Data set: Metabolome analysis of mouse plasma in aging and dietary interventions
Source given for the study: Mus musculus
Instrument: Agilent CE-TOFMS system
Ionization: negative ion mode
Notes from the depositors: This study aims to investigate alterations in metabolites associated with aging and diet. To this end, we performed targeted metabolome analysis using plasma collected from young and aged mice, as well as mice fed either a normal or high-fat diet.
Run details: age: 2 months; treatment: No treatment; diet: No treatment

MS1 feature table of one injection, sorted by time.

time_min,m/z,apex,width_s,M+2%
25.89,60.166,6.6e3,5,-
25.89,62.122,1.3e3,9,-
25.91,118.292,2.0e3,4,-
25.92,61.609,1.5e3,5,-
25.93,61.199,2.2e3,5,-
25.93,92.660,1.5e3,8,-
25.94,58.891,4.2e3,4,-
25.95,121.675,1.5e3,7,-
25.96,92.481,2.1e3,6,-
25.96,61.481,1.6e3,5,-
25.98,61.272,2.1e3,4,-
25.98,118.760,1.6e3,7,-
25.99,123.992,1.9e3,22,-
26.00,294.981,2.3e3,38,-
26.01,121.707,1.5e3,3,-
26.04,144.990,2.5e3,8,-
26.05,58.941,4.4e3,13,-
26.06,344.976,1.7e3,29,-
26.06,121.745,1.4e3,4,-
26.08,121.463,1.7e3,6,-
26.09,121.143,2.6e3,7,-
26.09,60.958,2.6e3,7,-
26.09,61.180,2.4e3,9,-
26.09,61.563,1.6e3,6,-
26.10,144.995,2.4e3,49,-
26.11,58.896,4.1e3,7,-
26.11,92.335,2.9e3,5,-
26.11,66.001,1.4e3,20,-
26.12,60.202,6.5e3,5,-
26.12,294.987,2.2e3,9,-
26.12,121.547,1.6e3,6,-
26.12,121.867,1.4e3,7,-
26.13,682.025,1.4e3,36,-
26.13,150.043,1.3e3,9,-
26.14,60.654,3.5e3,5,-
26.14,194.988,3.0e3,9,-
26.15,60.735,3.0e3,8,-
26.15,61.093,3.0e3,5,-
26.15,118.932,1.7e3,7,-
26.15,62.176,1.3e3,6,-
26.16,120.273,5.6e3,7,-
26.16,118.799,1.6e3,6,-
26.18,119.929,7.0e3,7,-
26.18,92.190,4.6e3,9,-
26.18,58.545,3.0e3,6,-
26.19,60.441,4.3e3,6,-
26.19,92.301,3.3e3,5,-
26.19,150.048,1.4e3,3,-
26.20,60.166,7.0e3,15,-
26.20,120.446,4.1e3,5,-
26.20,62.130,1.3e3,6,-
26.21,124.040,1.4e3,11,-
26.22,62.061,1.4e3,7,-
26.23,106.021,1.8e3,15,-
26.24,91.036,1.6e3,5,-
26.25,118.615,1.8e3,9,-
26.25,123.990,1.5e3,5,-
26.26,120.172,7.2e3,5,-
26.26,58.775,4.3e3,3,-
26.26,120.421,4.2e3,3,-
26.26,120.631,3.4e3,5,-
26.26,120.958,2.4e3,7,-
26.26,62.103,1.3e3,7,-
26.28,60.473,4.1e3,12,-
26.28,61.563,1.7e3,6,-
26.29,60.409,4.7e3,7,-
26.29,92.637,1.5e3,5,-
26.30,120.280,5.1e3,9,-
26.30,144.990,2.5e3,9,-
26.30,118.298,2.0e3,6,-
26.31,118.267,1.9e3,5,-
26.31,121.585,1.7e3,6,-
26.32,118.159,2.1e3,5,-
26.33,118.387,1.9e3,5,-
26.34,92.223,4.1e3,3,-
26.34,92.296,3.3e3,9,-
26.34,61.472,1.9e3,5,-
26.34,118.932,1.8e3,5,-
26.34,92.581,1.6e3,3,-
26.37,73.028,1.4e3,6,-
26.38,120.172,7.0e3,4,-
26.38,120.970,2.4e3,5,-
26.39,77.999,4.1e3,21,-
26.39,194.988,2.9e3,13,-
26.41,121.444,1.8e3,4,-
26.42,119.968,6.3e3,4,-
26.42,144.995,2.0e3,3,-
26.42,62.126,1.4e3,6,-
26.43,62.085,1.4e3,9,-
26.44,121.303,2.2e3,5,-
26.44,106.024,2.0e3,9,-
26.44,682.027,1.5e3,55,-
26.45,120.350,4.6e3,7,-
26.45,118.520,1.9e3,5,-
26.47,58.686,3.9e3,5,-
26.48,61.190,2.2e3,7,-
26.49,75.980,2.2e3,39,-
26.49,118.907,1.5e3,7,-
26.50,144.991,2.3e3,5,-
26.51,94.016,4.9e3,116,-
